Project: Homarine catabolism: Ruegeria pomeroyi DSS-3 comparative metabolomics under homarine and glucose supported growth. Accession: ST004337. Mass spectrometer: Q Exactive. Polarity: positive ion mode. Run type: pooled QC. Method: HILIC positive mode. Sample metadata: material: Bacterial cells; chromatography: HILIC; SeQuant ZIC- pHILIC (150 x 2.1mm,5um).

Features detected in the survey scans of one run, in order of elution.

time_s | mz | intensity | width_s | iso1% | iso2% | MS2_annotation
80 | 465.2166 | 1.4e5 | 11 | - | - |
80 | 426.3051 | 2.0e5 | 16 | - | - |
81 | 410.1656 | 1.5e5 | 7 | - | - |
81 | 393.1943 | 1.2e6 | 17 | - | - |
81 | 453.2525 | 3.0e5 | 16 | - | - |
81 | 424.2898 | 1.4e5 | 14 | - | - |
82 | 123.0999 | 2.2e5 | 109 | - | - |
82 | 397.2985 | 2.5e5 | 18 | - | - |
82 | 442.3372 | 1.4e6 | 19 | - | - |
82 | 409.2257 | 5.2e5 | 17 | 19 | - |
83 | 440.3214 | 7.8e5 | 18 | - | - |
83 | 243.1826 | 3.4e5 | 19 | - | - |
83 | 394.1955 | 2.1e5 | 14 | - | - |
83 | 437.2201 | 1.5e5 | 13 | - | - |
83 | 392.1909 | 6.6e6 | 18 | - | - | C17H30NO9+
83 | 586.3057 | 2.9e5 | 15 | - | - |
83 | 412.2902 | 2.0e5 | 18 | - | - |
83 | 408.2223 | 2.5e6 | 17 | - | - | C18H34NO9+
84 | 514.2854 | 2.8e6 | 18 | - | - | C22H44NO12+
84 | 396.2951 | 1.1e6 | 18 | - | - |
84 | 380.2639 | 2.0e5 | 17 | - | - |
85 | 443.3404 | 3.4e5 | 18 | - | - |
85 | 515.2888 | 7.3e5 | 18 | - | - |
85 | 338.1441 | 6.3e5 | 7 | - | - |
86 | 343.0995 | 2.4e5 | 6 | - | - |
86 | 366.2480 | 2.3e5 | 16 | - | - |
87 | 368.2630 | 1.9e5 | 19 | - | - |
87 | 516.2921 | 1.6e5 | 18 | - | - |
88 | 320.1699 | 2.5e7 | 15 | 15 | 2 |
88 | 338.2532 | 2.4e6 | 18 | 18 | - | C16H36NO6+
88 | 364.1961 | 2.1e6 | 17 | 18 | - |
88 | 384.2952 | 1.4e6 | 19 | - | - |
88 | 382.2795 | 1.1e6 | 18 | 20 | - | C18H40NO7+
88 | 338.2168 | 6.8e5 | 16 | 18 | - |
88 | 348.2012 | 5.2e5 | 13 | 18 | - |
88 | 361.1964 | 4.9e5 | 14 | - | - |
88 | 325.2048 | 1.7e5 | 11 | - | - |
88 | 588.2857 | 1.7e5 | 20 | - | - |
90 | 316.2115 | 1.3e6 | 18 | - | - |
90 | 324.2012 | 9.7e5 | 14 | - | - | C14H30NO7+
